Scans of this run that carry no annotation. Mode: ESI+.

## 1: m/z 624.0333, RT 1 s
624.033 <2>  622.029 <100>  558.014 <4>  541.007 <2>  540.004 <12>  477.988 <5>  475.992 <3>  455.989 <2>  415.973 <2>  413.977 <2>  393.971 <2>  351.962 <1>  331.956 <2>  289.946 <1>

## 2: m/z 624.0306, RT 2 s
624.033 <2>  622.029 <100>  558.014 <4>  541.008 <2>  540.006 <12>  477.989 <5>  475.991 <3>  455.988 <2>  415.973 <1>  413.977 <1>  393.972 <3>  351.961 <1>  331.953 <2>

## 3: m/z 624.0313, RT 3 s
624.030 <2>  622.029 <100>  558.016 <3>  541.002 <2>  540.005 <11>  477.988 <4>  475.993 <3>  455.987 <2>  415.973 <1>  413.975 <1>  393.970 <3>  331.952 <1>

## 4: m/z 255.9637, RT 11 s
241.879 <8>  216.906 <6>  209.980 <7>  200.988 <6>  200.917 <8>  196.915 <4>  195.981 <11>  192.967 <7>  191.975 <10>  189.970 <8>  180.911 <9>  174.991 <9>  174.898 <7>  173.989 <7>  173.959 <14>  172.989 <7>  172.944 <10>  171.965 <7>  163.081 <11>  158.941 <11>  157.974 <5>  156.892 <8>  155.983 <7>  150.968 <28>  143.948 <19>  142.951 <25>  136.929 <13>  133.956 <9>  133.041 <5>  132.958 <100>  131.970 <11>  130.960 <10>  114.968 <11>  114.945 <18>  112.956 <7>  81.080 <9>

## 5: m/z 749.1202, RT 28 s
717.659 <5>  699.872 <4>  625.005 <5>  623.036 <10>  622.027 <45>  621.887 <4>  621.099 <4>  620.940 <5>  615.117 <6>  607.908 <5>  574.321 <6>  570.311 <6>  561.738 <4>  534.920 <4>  529.745 <5>  492.743 <5>  464.817 <5>  458.817 <4>  457.851 <6>  446.254 <4>  372.823 <5>  360.842 <6>  296.080 <5>  281.811 <4>  273.185 <4>  217.040 <6>  130.153 <5>  130.122 <12>  129.110 <8>  129.053 <7>  128.832 <5>  128.107 <100>  128.086 <6>  127.068 <5>  99.077 <5>  45.982 <7>

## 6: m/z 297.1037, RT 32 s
270.161 <10>  269.106 <10>  239.073 <11>  235.075 <7>  223.168 <8>  211.910 <5>  210.996 <7>  209.991 <19>  208.989 <64>  205.139 <10>  200.994 <9>  199.998 <13>  199.101 <11>  198.992 <100>  198.837 <14>  192.068 <9>  189.133 <7>  188.958 <7>  187.061 <14>  172.994 <11>  161.019 <9>  158.090 <10>  157.855 <7>  144.069 <9>  140.002 <9>  123.066 <9>  122.071 <22>  119.053 <9>  110.068 <10>  108.040 <8>  81.002 <14>

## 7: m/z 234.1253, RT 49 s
234.126 <57>  219.104 <10>  218.117 <8>  216.120 <21>  190.080 <8>  189.114 <6>  188.113 <17>  187.087 <6>  187.063 <7>  175.048 <6>  174.102 <41>  173.963 <6>  173.096 <18>  171.090 <8>  163.096 <6>  162.120 <6>  162.099 <29>  161.095 <100>  160.119 <7>  160.087 <39>  159.084 <7>  158.075 <7>  147.086 <8>  146.068 <14>  144.962 <7>  137.104 <8>  136.114 <7>  134.101 <6>  133.076 <7>  132.073 <7>  131.060 <9>  130.076 <6>  125.143 <9>  112.070 <9>  105.071 <7>  55.035 <6>

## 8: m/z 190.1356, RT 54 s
190.132 <5>  188.147 <3>  174.113 <3>  173.102 <4>  162.104 <3>  161.133 <5>  161.107 <12>  160.114 <4>  158.089 <4>  145.074 <4>  133.071 <3>  132.066 <21>  131.968 <3>  131.952 <3>  131.061 <100>  122.090 <3>  118.068 <5>  104.049 <9>  99.944 <3>  98.980 <4>  97.068 <3>  95.060 <4>  92.048 <4>  47.961 <4>

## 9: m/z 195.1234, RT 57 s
193.141 <7>  179.128 <7>  163.129 <7>  155.974 <5>  151.122 <6>  150.973 <6>  150.095 <5>  148.067 <6>  137.104 <7>  136.105 <6>  136.072 <7>  135.100 <6>  134.091 <7>  133.087 <7>  133.070 <6>  132.961 <7>  132.063 <26>  131.137 <2>  131.061 <100>  122.099 <6>  122.044 <6>  120.070 <5>  111.085 <5>  105.051 <7>  104.047 <21>  99.983 <8>  96.075 <8>  95.064 <6>  87.862 <5>

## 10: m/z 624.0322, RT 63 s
624.030 <2>  622.029 <100>  558.015 <4>  541.007 <1>  540.006 <12>  477.989 <5>  475.993 <3>  455.986 <2>  415.972 <2>  413.976 <2>  393.971 <3>  351.959 <1>  331.956 <2>

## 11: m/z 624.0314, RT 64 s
624.034 <2>  622.028 <100>  558.015 <4>  541.009 <1>  540.005 <10>  477.988 <5>  475.993 <3>  455.986 <3>  415.972 <1>  413.976 <2>  393.970 <2>  351.961 <1>  331.954 <2>

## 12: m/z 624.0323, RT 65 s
624.030 <2>  622.028 <100>  558.015 <3>  541.004 <2>  540.007 <11>  477.987 <4>  475.992 <2>  455.985 <2>  415.972 <1>  413.975 <2>  393.970 <2>  351.961 <1>  331.954 <1>

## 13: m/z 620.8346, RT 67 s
602.019 <4>  559.024 <4>  558.016 <36>  541.006 <10>  540.004 <100>  478.987 <6>  477.988 <39>  476.996 <5>  475.993 <29>  457.984 <8>  455.987 <21>  416.966 <4>  415.973 <15>  414.974 <4>  413.978 <12>  395.967 <5>  393.970 <25>  391.976 <3>  373.962 <4>  371.970 <3>  354.944 <5>  353.956 <5>  352.943 <5>  351.960 <10>  349.964 <3>  333.950 <4>  331.954 <11>  329.959 <3>  291.936 <5>  290.926 <7>  289.946 <5>  287.948 <5>  274.934 <5>  269.998 <3>  269.938 <7>  186.963 <3>

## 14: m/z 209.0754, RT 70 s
207.166 <4>  207.146 <11>  193.147 <8>  178.953 <8>  163.943 <7>  149.102 <9>  136.079 <8>  135.081 <9>  133.099 <5>  132.961 <8>  132.066 <31>  131.060 <100>  107.066 <11>  105.035 <9>  104.051 <4>

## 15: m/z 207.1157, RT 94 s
176.105 <4>  159.106 <5>  158.094 <4>  150.978 <6>  145.073 <5>  133.069 <7>  132.064 <15>  131.060 <100>  128.027 <4>  104.048 <10>  57.089 <6>  55.964 <4>

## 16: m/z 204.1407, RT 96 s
187.132 <7>  186.142 <6>  158.097 <5>  157.076 <7>  149.068 <5>  145.080 <11>  140.056 <6>  136.014 <4>  132.070 <4>  131.061 <100>  124.890 <6>  104.051 <11>

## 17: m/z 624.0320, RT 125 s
624.032 <3>  622.029 <100>  558.015 <5>  541.006 <2>  540.005 <14>  477.989 <5>  475.993 <4>  455.987 <3>  415.973 <2>  413.978 <2>  393.971 <3>  351.961 <1>  331.954 <2>

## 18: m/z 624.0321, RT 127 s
624.032 <2>  622.029 <100>  558.014 <4>  541.008 <1>  540.004 <12>  478.991 <1>  477.987 <4>  475.993 <2>  455.987 <2>  415.972 <2>  413.977 <2>  393.971 <3>  351.964 <1>  331.954 <1>

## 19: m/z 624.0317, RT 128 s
624.033 <2>  622.028 <100>  558.015 <4>  541.009 <1>  540.005 <11>  478.990 <1>  477.988 <5>  475.993 <3>  455.989 <2>  415.970 <2>  413.977 <2>  393.968 <2>  351.963 <1>  331.955 <2>  289.945 <1>

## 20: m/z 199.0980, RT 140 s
199.101 <100>  182.189 <9>  182.071 <21>  173.107 <8>  172.096 <13>  156.066 <14>  155.084 <8>  155.058 <21>  146.957 <11>  146.095 <12>  146.073 <8>  145.073 <8>  143.061 <8>  140.966 <12>  132.066 <11>  131.059 <24>  127.080 <8>  120.086 <12>  119.055 <11>  104.046 <9>  98.970 <12>

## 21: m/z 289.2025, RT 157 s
289.205 <34>  274.164 <18>  273.158 <81>  273.123 <14>  272.180 <15>  260.175 <69>  259.146 <10>  256.154 <53>  255.149 <94>  253.128 <10>  247.985 <11>  245.153 <12>  244.154 <12>  243.148 <100>  216.178 <11>  215.158 <51>  214.145 <11>  213.141 <26>  208.261 <11>  203.118 <10>  197.102 <36>  196.099 <10>  185.104 <10>  183.092 <18>  173.076 <11>  171.092 <19>  162.100 <13>  147.865 <11>  146.080 <18>  145.080 <33>  133.074 <33>  132.069 <32>  131.060 <18>  116.977 <12>  107.047 <10>  92.043 <11>

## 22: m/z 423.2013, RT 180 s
423.202 <100>  406.190 <6>  405.191 <17>  396.220 <9>  395.210 <19>  387.175 <8>  371.206 <6>  349.156 <8>  317.158 <6>  298.980 <7>  287.147 <10>  280.129 <9>  277.131 <6>  267.121 <12>  266.114 <20>  252.143 <6>  249.113 <12>  247.153 <7>  243.131 <8>  242.783 <6>  239.130 <10>  238.125 <9>  234.103 <13>  226.104 <6>  215.929 <6>  205.094 <8>  199.123 <6>  181.092 <6>  180.981 <7>  173.112 <7>  171.220 <7>  143.030 <6>  139.093 <5>  114.140 <6>  111.082 <6>  107.066 <6>

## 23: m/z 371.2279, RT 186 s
369.266 <10>  369.205 <21>  354.165 <10>  340.260 <13>  338.187 <9>  336.192 <17>  328.891 <10>  324.173 <12>  322.292 <10>  321.201 <16>  314.183 <18>  289.914 <12>  274.113 <15>  273.945 <11>  273.153 <10>  257.044 <10>  255.151 <12>  252.964 <13>  249.148 <12>  242.121 <12>  240.126 <10>  238.867 <12>  228.157 <11>  222.919 <10>  215.112 <12>  196.160 <15>  185.137 <14>  185.110 <11>  175.090 <9>  173.065 <12>  160.104 <10>  132.063 <18>  131.059 <100>  127.077 <10>  104.049 <10>  99.055 <9>

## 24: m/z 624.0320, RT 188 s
624.032 <3>  622.029 <100>  558.017 <5>  541.010 <2>  540.005 <16>  477.989 <5>  475.995 <2>  457.979 <1>  455.989 <2>  415.975 <1>  413.978 <1>  393.971 <4>  331.957 <2>  290.927 <1>

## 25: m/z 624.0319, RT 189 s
624.031 <2>  622.028 <100>  558.016 <4>  541.007 <2>  540.005 <11>  478.985 <1>  477.989 <6>  475.993 <2>  457.986 <1>  455.984 <2>  415.974 <2>  413.978 <2>  395.970 <1>  393.970 <2>  351.955 <1>  333.951 <1>  331.955 <2>  289.943 <2>

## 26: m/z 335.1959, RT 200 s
335.198 <42>  317.147 <8>  305.141 <19>  289.128 <9>  288.146 <8>  277.101 <8>  272.798 <7>  261.171 <14>  251.092 <12>  250.085 <18>  247.115 <8>  245.159 <7>  244.161 <11>  243.150 <100>  239.070 <8>  237.080 <20>  223.127 <8>  216.143 <8>  215.159 <17>  205.131 <8>  204.084 <7>  186.072 <10>  183.089 <9>  170.093 <7>  169.075 <8>  168.079 <9>  166.123 <9>  161.069 <7>  156.066 <8>  150.059 <8>  146.093 <7>  145.081 <10>  136.063 <7>  132.067 <8>  131.063 <10>  121.073 <8>

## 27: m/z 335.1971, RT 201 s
335.201 <31>  324.162 <15>  317.184 <14>  315.167 <9>  307.097 <11>  305.160 <11>  292.986 <11>  287.127 <11>  261.155 <10>  244.151 <21>  243.150 <100>  238.084 <21>  237.080 <12>  235.108 <9>  230.165 <9>  224.138 <10>  223.095 <11>  217.088 <10>  215.190 <15>  215.149 <31>  215.115 <10>  210.130 <9>  204.988 <10>  198.114 <9>  189.040 <9>  182.090 <11>  172.098 <10>  168.110 <10>  149.065 <10>  145.094 <12>  139.034 <10>  133.077 <19>  132.070 <13>  124.085 <12>  120.081 <10>  82.999 <9>

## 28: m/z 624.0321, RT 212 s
624.030 <2>  622.028 <100>  558.014 <3>  541.007 <2>  540.005 <12>  478.991 <1>  477.988 <4>  475.992 <3>  455.988 <3>  415.974 <1>  413.977 <1>  393.970 <3>  391.976 <1>  351.963 <1>  331.957 <1>

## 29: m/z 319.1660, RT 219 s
319.166 <25>  299.169 <4>  289.153 <5>  288.143 <5>  287.138 <58>  272.181 <3>  271.177 <4>  260.153 <13>  259.145 <46>  256.126 <4>  255.117 <16>  250.087 <5>  228.121 <15>  227.119 <100>  201.129 <10>  200.130 <27>  199.124 <99>  198.857 <4>  197.111 <4>  186.075 <3>  185.110 <4>  184.096 <5>  183.094 <6>  172.101 <9>  171.094 <7>  170.077 <8>  169.073 <4>  157.075 <4>  153.107 <3>  145.076 <4>  133.079 <6>  132.067 <10>  131.060 <10>  111.899 <4>  110.098 <3>  109.062 <4>

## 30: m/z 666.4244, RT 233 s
626.176 <7>  624.038 <15>  623.086 <13>  623.022 <18>  622.129 <10>  622.026 <100>  620.858 <8>  610.762 <9>  609.018 <8>  540.005 <7>  528.877 <7>  516.769 <9>  487.203 <8>  477.968 <9>  458.946 <9>  453.120 <9>  443.114 <11>  431.810 <9>  415.971 <7>  378.107 <8>  357.151 <8>  329.858 <8>  327.205 <7>  325.183 <10>  322.199 <7>  291.117 <7>  287.040 <7>  276.893 <8>  266.165 <8>  259.108 <7>  254.989 <9>  246.919 <7>  177.107 <8>  175.127 <9>  133.087 <17>  114.981 <8>

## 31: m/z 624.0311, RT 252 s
624.034 <3>  622.029 <100>  558.017 <3>  541.007 <2>  540.008 <12>  478.990 <1>  477.988 <4>  475.994 <2>  457.977 <1>  455.986 <2>  415.971 <2>  413.976 <2>  393.969 <3>  351.960 <1>  331.954 <1>  289.944 <1>

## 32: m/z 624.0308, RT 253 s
624.034 <3>  622.029 <100>  558.019 <4>  541.010 <2>  540.005 <11>  477.991 <4>  475.992 <3>  455.987 <3>  415.971 <2>  413.976 <2>  393.973 <3>  351.967 <1>  331.952 <1>

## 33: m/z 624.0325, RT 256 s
624.033 <2>  622.029 <100>  558.016 <5>  541.005 <1>  540.006 <13>  478.981 <1>  477.989 <5>  475.994 <3>  455.987 <2>  415.974 <3>  413.973 <2>  393.972 <3>  351.960 <2>  331.956 <1>  269.937 <1>

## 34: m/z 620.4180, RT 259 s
559.015 <8>  558.015 <40>  541.010 <11>  540.006 <100>  478.992 <5>  477.990 <42>  475.994 <31>  457.975 <9>  455.988 <19>  415.974 <15>  413.977 <11>  395.966 <4>  394.966 <4>  393.970 <30>  373.965 <7>  353.960 <4>  352.954 <4>  351.961 <10>  349.959 <8>  333.948 <8>  331.954 <11>  329.962 <4>  309.950 <5>  291.941 <6>  290.929 <5>  289.946 <8>  285.953 <5>  269.995 <4>  269.942 <7>  254.931 <4>  247.948 <4>  245.934 <5>  208.969 <5>  191.959 <4>  155.098 <4>  125.992 <6>

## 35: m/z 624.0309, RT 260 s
624.027 <2>  622.029 <100>  558.017 <5>  541.009 <2>  540.007 <15>  478.991 <1>  477.990 <6>  475.993 <3>  457.981 <2>  455.988 <4>  415.973 <2>  413.979 <2>  411.982 <1>  393.969 <3>  391.981 <1>  353.951 <1>  351.961 <2>  331.951 <2>  329.959 <1>  311.945 <1>  309.957 <1>  289.944 <1>  269.938 <1>

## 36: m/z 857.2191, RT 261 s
624.042 <1>  623.031 <5>  622.028 <21>  221.180 <3>  220.178 <16>  219.176 <100>  203.144 <1>

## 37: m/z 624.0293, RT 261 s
624.035 <2>  622.028 <100>  558.015 <5>  541.011 <2>  540.004 <13>  477.987 <4>  475.992 <3>  455.988 <4>  415.974 <3>  413.974 <2>  393.969 <2>  351.961 <2>  331.956 <2>  291.940 <1>  289.946 <1>

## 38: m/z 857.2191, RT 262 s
772.285 <2>  749.037 <2>  662.924 <2>  662.192 <2>  632.396 <2>  623.031 <10>  622.028 <19>  619.164 <2>  602.846 <2>  594.293 <2>  567.826 <2>  567.291 <2>  559.912 <2>  551.064 <2>  537.665 <2>  480.780 <2>  444.954 <2>  325.796 <2>  322.939 <2>  282.225 <2>  273.156 <2>  268.904 <2>  221.179 <3>  220.220 <2>  220.178 <21>  220.072 <2>  219.176 <100>  203.142 <4>  187.112 <2>  167.806 <2>  161.933 <2>  142.944 <2>  136.065 <2>  95.921 <2>  93.099 <2>  51.988 <2>

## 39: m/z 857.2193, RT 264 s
850.984 <5>  779.968 <4>  753.037 <5>  751.679 <5>  712.009 <4>  701.906 <4>  695.142 <4>  674.840 <4>  670.879 <4>  644.055 <9>  634.979 <5>  623.036 <4>  622.030 <20>  621.923 <5>  621.859 <5>  552.311 <5>  511.754 <5>  488.902 <5>  453.801 <6>  439.989 <4>  396.047 <6>  383.052 <5>  378.888 <5>  289.152 <5>  281.147 <4>  254.995 <5>  221.194 <5>  220.183 <12>  219.176 <100>  214.969 <5>  204.152 <4>  195.033 <4>  182.836 <6>  130.074 <4>  91.873 <4>  86.100 <4>

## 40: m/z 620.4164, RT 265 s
559.017 <4>  558.014 <38>  541.008 <8>  540.004 <100>  478.983 <4>  477.990 <39>  476.989 <7>  475.991 <30>  457.983 <6>  455.986 <24>  416.955 <4>  415.973 <15>  414.958 <6>  413.975 <15>  411.981 <5>  396.950 <6>  395.968 <4>  393.969 <20>  391.975 <4>  373.964 <7>  353.958 <11>  352.946 <5>  351.961 <14>  349.960 <7>  333.950 <5>  331.955 <9>  329.955 <4>  291.937 <7>  290.927 <5>  289.945 <7>  288.929 <4>  287.947 <5>  270.983 <4>  269.938 <4>  248.983 <5>  125.992 <6>

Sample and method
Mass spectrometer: impact
Run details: material: sea surface water; method: injection 20 uL; extract: carbon solid-phase filter
Data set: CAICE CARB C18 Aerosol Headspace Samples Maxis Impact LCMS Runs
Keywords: CAICE
